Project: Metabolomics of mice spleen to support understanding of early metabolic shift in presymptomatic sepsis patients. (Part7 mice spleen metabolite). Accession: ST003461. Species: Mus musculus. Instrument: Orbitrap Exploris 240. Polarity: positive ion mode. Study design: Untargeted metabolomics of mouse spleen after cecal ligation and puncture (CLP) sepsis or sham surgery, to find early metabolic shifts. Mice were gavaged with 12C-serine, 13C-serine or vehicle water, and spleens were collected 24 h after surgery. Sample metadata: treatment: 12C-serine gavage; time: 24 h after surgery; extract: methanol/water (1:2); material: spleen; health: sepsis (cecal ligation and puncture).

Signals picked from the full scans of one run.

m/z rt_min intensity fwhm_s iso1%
848.266 7.09 3.5e5 3 -
770.969 7.09 3.5e5 3 -
846.567 7.09 3.4e5 4 -
847.669 7.09 3.4e5 4 106
847.268 7.09 3.4e5 3 55
939.628 7.09 3.3e5 4 251
771.059 7.09 3.2e5 3 -
851.358 7.09 3.1e5 3 -
774.327 7.09 2.9e5 3 -
281.184 7.10 1.7e6 3 14
88.022 7.10 8.1e5 3 -
847.468 7.10 5.7e5 3 59
819.148 7.10 5.7e5 4 -
846.467 7.10 5.4e5 4 -
600.280 7.10 4.6e5 3 40
770.699 7.10 4.5e5 4 -
819.047 7.10 4.4e5 5 -
578.298 7.10 4.2e5 3 38
706.308 7.10 4.2e5 3 -
263.149 7.10 4.1e5 3 -
819.247 7.10 4.0e5 3 -
770.791 7.10 3.9e5 5 -
806.418 7.10 3.7e5 3 -
851.257 7.10 3.3e5 3 -
806.168 7.10 2.9e5 3 75
511.328 7.11 8.4e5 3 52
228.232 7.11 5.6e5 3 -
167.107 7.11 4.0e5 18 -
245.138 7.11 3.8e5 3 -
774.236 7.11 3.1e5 4 39
241.204 7.12 2.3e6 3 31
366.236 7.12 1.2e6 3 -
533.341 7.12 7.7e5 3 51
213.160 7.12 4.8e5 3 -
682.757 7.12 3.0e5 3 -
159.065 7.14 2.5e6 4 8
852.694 7.14 1.3e6 3 58
293.186 7.14 9.2e5 3 -
219.138 7.14 8.1e5 3 -
852.443 7.14 7.7e5 3 141
280.238 7.14 5.6e5 3 -
682.356 7.14 4.0e5 3 -
682.557 7.14 3.6e5 3 -
229.227 7.15 9.3e5 3 -
555.354 7.15 8.2e5 3 70
768.393 7.15 7.4e5 3 -
552.843 7.15 7.2e5 3 55
366.176 7.15 7.2e5 3 -
627.688 7.15 7.0e5 3 111
373.090 7.15 6.9e5 3 -
335.134 7.15 5.8e5 3 -
229.143 7.15 4.6e5 3 -
301.162 7.15 4.0e5 3 -
658.882 7.15 3.6e5 3 87
780.442 7.15 3.2e5 3 -
768.225 7.16 6.1e5 3 85
922.070 7.16 4.9e5 3 -
768.728 7.16 4.9e5 3 -
921.669 7.16 4.8e5 3 -
921.870 7.16 4.6e5 3 -
241.141 7.16 4.5e5 3 -
107.085 7.16 4.4e5 6 -
169.122 7.16 3.8e5 6 -
514.360 7.17 1.9e6 3 27
577.367 7.17 7.7e5 3 56
223.130 7.17 5.8e5 5 -
321.131 7.17 4.3e5 3 -
830.457 7.17 3.3e5 3 -
615.340 7.17 3.0e5 3 -
830.356 7.17 2.9e5 3 -
599.380 7.18 6.1e5 3 -
378.239 7.18 4.0e5 3 -
805.683 7.19 3.9e5 3 64
805.432 7.19 2.9e5 3 143
621.393 7.20 4.8e5 3 65
228.149 7.20 3.6e5 3 -
251.185 7.21 2.6e6 5 13
273.167 7.21 6.8e5 5 -
643.406 7.21 3.9e5 3 -
782.756 7.21 3.3e5 3 -
117.091 7.21 3.2e5 6 -
331.142 7.22 7.5e5 3 -
665.419 7.22 3.4e5 3 -
207.159 7.22 3.2e5 6 -
233.115 7.22 3.1e5 3 -
177.112 7.24 1.3e6 3 -
121.050 7.24 5.1e5 3 -
332.197 7.25 1.6e6 3 -
155.047 7.25 1.5e6 3 -
103.039 7.25 1.1e6 3 -
327.170 7.25 9.6e5 3 -
199.094 7.25 8.5e5 3 -
354.179 7.25 6.6e5 3 -
127.015 7.25 6.2e5 3 -
101.060 7.25 4.1e5 6 -
98.984 7.25 3.3e5 3 -
366.181 7.26 4.1e5 3 -
613.429 7.27 2.0e6 3 35
179.107 7.27 1.1e6 5 -
88.022 7.27 1.0e6 3 -
179.961 7.27 6.2e5 3 -
181.071 7.27 4.4e5 3 -
163.061 7.27 4.0e5 3 -
189.037 7.27 4.0e5 3 -
133.065 7.27 3.4e5 3 -
727.608 7.27 3.0e5 3 -
193.122 7.27 2.9e5 5 -
211.094 7.28 1.1e6 3 -
651.872 7.28 1.1e6 3 83
151.112 7.28 8.8e5 4 -
223.130 7.28 7.9e5 3 -
133.101 7.28 6.2e5 3 -
189.112 7.28 5.8e5 3 -
203.128 7.28 5.4e5 5 -
202.144 7.28 5.1e5 3 -
93.070 7.28 4.4e5 3 -
727.809 7.28 3.0e5 3 -
231.207 7.29 2.1e6 3 -
225.043 7.29 6.7e5 3 -
725.382 7.29 5.2e5 3 138
171.102 7.29 4.7e5 3 -
123.117 7.29 4.3e5 10 -
183.102 7.29 4.0e5 6 -
367.238 7.30 2.1e6 3 25
204.105 7.30 9.5e5 3 -
289.122 7.30 4.2e5 3 -
452.241 7.31 4.9e5 3 -
195.138 7.31 3.7e5 9 -
101.096 7.32 1.9e6 3 -
227.125 7.32 1.7e6 3 -
172.133 7.32 1.5e6 4 -
185.115 7.32 9.9e5 3 -
155.107 7.32 8.1e5 8 -
195.099 7.32 5.7e5 3 -
83.085 7.32 5.6e5 3 -
173.117 7.32 4.3e5 6 -
380.252 7.34 2.2e6 3 -
213.160 7.34 4.5e5 3 -
109.101 7.34 3.6e5 16 -
129.091 7.35 8.0e5 3 -
198.149 7.36 1.0e6 3 -
651.367 7.37 1.3e6 3 136
780.603 7.37 6.4e5 3 -
779.799 7.37 3.6e5 3 -
89.071 7.38 1.6e6 3 -
780.200 7.38 1.4e6 3 -
177.127 7.38 9.8e5 3 -
779.999 7.38 9.5e5 3 -
780.400 7.38 8.6e5 3 -
186.149 7.38 6.0e5 5 -
255.207 7.39 2.4e6 3 -
222.146 7.39 2.1e6 3 -
207.159 7.39 1.3e6 3 -
183.138 7.39 1.1e6 3 -
201.149 7.39 6.2e5 3 -
165.127 7.39 5.3e5 3 -
151.096 7.39 5.2e5 22 -
261.127 7.40 2.2e6 3 -
95.085 7.40 1.0e6 4 -
289.212 7.41 1.1e6 3 -
457.339 7.42 2.6e6 3 -
828.229 7.42 1.9e6 5 -
766.513 7.42 1.2e6 3 134
862.947 7.42 1.0e6 3 -
766.397 7.42 8.5e5 3 -
941.167 7.42 7.6e5 3 -
739.633 7.43 2.5e6 5 -
739.597 7.43 2.1e6 3 -
350.181 7.43 2.1e6 3 -
796.604 7.43 2.0e6 3 -
796.373 7.43 2.0e6 3 -
739.813 7.43 1.9e6 4 -
739.777 7.43 1.8e6 3 -
796.643 7.43 1.8e6 4 -
828.187 7.43 1.6e6 5 -
828.308 7.43 1.6e6 3 -
828.429 7.43 1.5e6 4 -
862.904 7.43 1.4e6 3 -
828.389 7.43 1.4e6 4 -
355.136 7.43 1.4e6 3 -
739.741 7.43 1.4e6 5 -
862.821 7.43 1.4e6 3 -
862.651 7.43 1.2e6 3 -
830.464 7.43 1.1e6 3 -
828.467 7.43 1.1e6 3 -
739.490 7.43 1.0e6 3 -
767.766 7.43 8.3e5 4 -
767.805 7.43 7.7e5 5 -
900.116 7.43 7.5e5 5 -
769.099 7.43 7.5e5 6 -
764.951 7.43 7.2e5 4 -
766.768 7.43 7.0e5 3 -
768.912 7.43 6.8e5 5 -
798.527 7.43 6.2e5 4 -
900.158 7.43 5.5e5 4 -
796.795 7.43 5.5e5 5 -
862.989 7.43 4.8e5 4 -
203.086 7.43 4.0e5 13 -
767.138 7.45 2.6e6 3 -
828.268 7.45 2.5e6 3 -
739.561 7.45 2.0e6 3 -
739.669 7.45 2.0e6 5 -
739.525 7.45 2.0e6 3 -
828.108 7.45 1.9e6 3 -
767.729 7.45 1.6e6 4 -
796.256 7.45 1.5e6 3 81
862.695 7.45 1.5e6 4 -
766.877 7.45 1.4e6 3 -
862.861 7.45 1.4e6 3 -
714.163 7.45 1.3e6 3 -
796.682 7.45 9.6e5 5 -
828.509 7.45 8.7e5 3 -
828.546 7.45 8.5e5 7 -
900.200 7.45 8.4e5 4 -
900.331 7.45 8.1e5 4 -
815.251 7.45 6.3e5 4 -
798.790 7.45 4.6e5 5 -
796.335 7.46 2.0e6 5 -
796.720 7.46 9.7e5 3 -
798.678 7.46 5.3e5 3 -
794.407 7.46 4.4e5 5 -
707.389 7.47 2.4e6 3 -
706.887 7.47 1.6e6 3 -
565.912 7.47 1.6e6 3 -
807.780 7.47 1.5e6 3 -
309.227 7.47 1.5e6 5 -
566.112 7.47 1.3e6 3 -
771.038 7.50 1.5e6 3 -
770.835 7.50 1.4e6 3 -
642.531 7.50 9.1e5 3 69
167.107 7.50 4.3e5 13 -
563.109 7.51 2.1e6 3 -
937.509 7.51 1.6e6 3 163
563.309 7.51 1.5e6 3 -
562.908 7.51 1.2e6 3 -
965.743 7.52 2.0e6 3 60
965.494 7.52 1.8e6 3 96
965.243 7.52 8.6e5 3 -
293.196 7.52 5.1e5 3 -
772.795 7.52 5.0e5 3 -
772.996 7.52 4.6e5 3 -
212.165 7.55 1.3e6 3 -
236.072 7.57 2.0e6 3 -
158.027 7.57 2.0e6 3 -
197.151 7.58 7.3e5 4 -
109.065 7.58 6.1e5 3 -
315.134 7.58 4.5e5 3 -
151.112 7.58 3.9e5 5 -
214.180 7.59 2.0e6 3 -
287.149 7.59 2.0e6 3 -
268.188 7.59 8.3e5 3 -
236.162 7.59 6.3e5 3 -
329.160 7.59 5.0e5 3 -
347.170 7.60 1.1e6 3 -
227.127 7.60 3.0e5 7 -
207.138 7.61 1.6e6 3 -
203.128 7.62 1.3e6 3 -
216.196 7.62 8.0e5 3 -
225.110 7.62 5.4e5 3 -
439.278 7.62 4.9e5 3 -
217.143 7.62 4.6e5 3 -
185.117 7.62 3.8e5 8 -
181.122 7.63 9.4e5 3 -
483.304 7.63 8.6e5 3 -
461.291 7.63 7.3e5 3 -
505.317 7.64 8.6e5 3 58
527.330 7.64 8.2e5 3 -
549.343 7.64 6.6e5 3 48
87.044 7.65 2.5e6 3 -
683.545 7.65 2.4e6 3 -
820.052 7.65 2.0e6 3 -
205.143 7.65 1.4e6 3 -
683.879 7.65 1.3e6 3 -
381.254 7.65 1.2e6 3 -
683.211 7.65 1.0e6 3 -
683.378 7.66 1.8e6 3 124
819.852 7.66 1.7e6 3 -
820.253 7.66 1.4e6 3 -
820.452 7.66 1.1e6 3 -
819.651 7.66 7.8e5 3 61
241.141 7.66 6.8e5 3 -
186.149 7.66 6.4e5 4 -
187.133 7.66 4.7e5 3 -
201.148 7.66 3.6e5 7 -
137.096 7.66 3.5e5 5 -
223.132 7.66 2.9e5 6 -
332.161 7.68 2.4e6 3 -
257.222 7.68 1.2e6 3 -
315.134 7.68 6.8e5 3 -
144.138 7.68 6.6e5 3 -
337.116 7.68 6.3e5 3 -
169.122 7.68 3.1e5 18 -
163.075 7.69 1.0e6 3 -
384.296 7.69 7.5e5 5 -
367.269 7.69 5.6e5 4 -
239.128 7.69 3.8e5 3 -
259.238 7.71 1.8e6 3 -
266.173 7.72 2.7e6 3 -
217.122 7.72 7.7e5 3 -
200.164 7.72 4.5e5 3 -
267.195 7.72 4.2e5 3 -
249.185 7.72 3.0e5 3 -
235.169 7.72 2.8e5 3 -
299.062 7.73 9.2e5 5 -
495.224 7.74 1.2e6 3 -
378.212 7.74 1.2e6 3 -
113.060 7.74 1.1e6 3 -
74.096 7.75 9.2e5 83 -
199.180 7.75 4.3e5 6 -
266.152 7.76 2.6e6 4 12
229.180 7.76 2.5e6 4 -
149.023 7.76 2.1e6 3 -
177.055 7.76 1.9e6 3 -
107.049 7.76 1.5e6 3 -
298.178 7.76 1.5e6 4 -
243.195 7.76 1.4e6 4 -
242.211 7.76 9.2e5 3 -
227.212 7.76 8.3e5 3 -
246.222 7.76 3.4e5 3 -
151.148 7.76 3.2e5 3 -
97.101 7.76 3.0e5 4 -
202.078 7.77 1.5e6 17 -
109.101 7.77 1.2e6 4 -
762.765 7.77 6.0e5 3 -
95.085 7.77 6.0e5 6 -
821.669 7.77 5.8e5 4 -
90.977 7.77 4.3e5 79 -
841.643 7.79 7.6e5 3 -
821.437 7.79 6.7e5 3 -
255.158 7.79 6.2e5 6 -
789.227 7.79 6.1e5 3 -
241.178 7.79 5.5e5 3 -
789.105 7.79 4.6e5 5 -
195.138 7.80 3.6e5 20 -
217.144 7.80 3.1e5 3 -
346.222 7.82 7.2e5 3 -
191.164 7.82 5.1e5 3 -
966.374 7.82 3.1e5 3 -
224.062 7.83 2.2e6 3 -
225.061 7.83 1.9e6 3 -
448.218 7.83 1.9e6 3 -
225.043 7.83 7.8e5 3 -
170.154 7.84 8.4e5 3 -
237.157 7.84 7.2e5 3 -
240.196 7.84 5.7e5 3 -
241.141 7.84 4.4e5 3 -
215.164 7.84 4.2e5 6 -
201.149 7.84 3.4e5 3 -
183.138 7.84 3.3e5 7 -
265.104 7.85 1.0e6 3 -
308.170 7.85 5.9e5 4 -
81.070 7.85 5.1e5 4 -
237.147 7.85 5.0e5 4 -
442.337 7.85 4.4e5 5 -
831.538 7.85 4.4e5 9 -
236.907 7.85 3.2e5 78 -
102.091 7.86 3.2e5 3 -
137.132 7.86 3.0e5 3 -
174.992 7.88 1.7e6 3 -
534.254 7.88 1.1e6 3 -
348.990 7.88 7.7e5 3 -
350.987 7.88 6.0e5 3 -
254.994 7.88 5.8e5 3 -
98.984 7.88 5.4e5 3 -
176.989 7.88 3.9e5 3 -
392.228 7.90 4.9e5 3 -
755.672 7.90 3.5e5 7 -
376.260 7.91 2.2e6 3 23
831.339 7.91 5.4e5 5 -
304.894 7.91 4.2e5 78 -
244.206 7.91 3.7e5 3 -
831.139 7.92 6.2e5 5 -
831.037 7.92 6.1e5 4 -
923.376 7.92 5.0e5 3 -
831.440 7.92 4.7e5 4 -
923.263 7.92 3.4e5 5 111
202.180 7.93 7.7e5 3 -
831.239 7.93 4.5e5 5 -
197.154 7.93 2.9e5 20 -
242.211 7.94 4.8e5 4 -
761.588 7.94 2.8e5 4 -
620.291 7.95 7.2e5 3 -
339.345 7.96 2.3e6 21 -
225.149 7.97 1.7e6 3 -
97.101 7.97 5.7e5 3 -
396.274 7.97 3.4e5 4 -
223.169 7.97 3.0e5 13 -
81.070 7.98 1.3e6 3 -
139.148 7.98 1.2e6 3 -
309.204 7.98 5.4e5 5 -
177.127 7.98 4.6e5 4 -
277.179 7.98 3.4e5 4 -
187.148 7.98 3.0e5 3 -
249.185 7.99 6.7e5 7 -
427.317 7.99 3.5e5 3 -
209.154 8.00 1.3e6 3 -
361.327 8.00 7.2e5 20 -
376.298 8.00 6.0e5 22 -
225.196 8.02 1.3e6 3 -
228.269 8.02 8.6e5 3 -
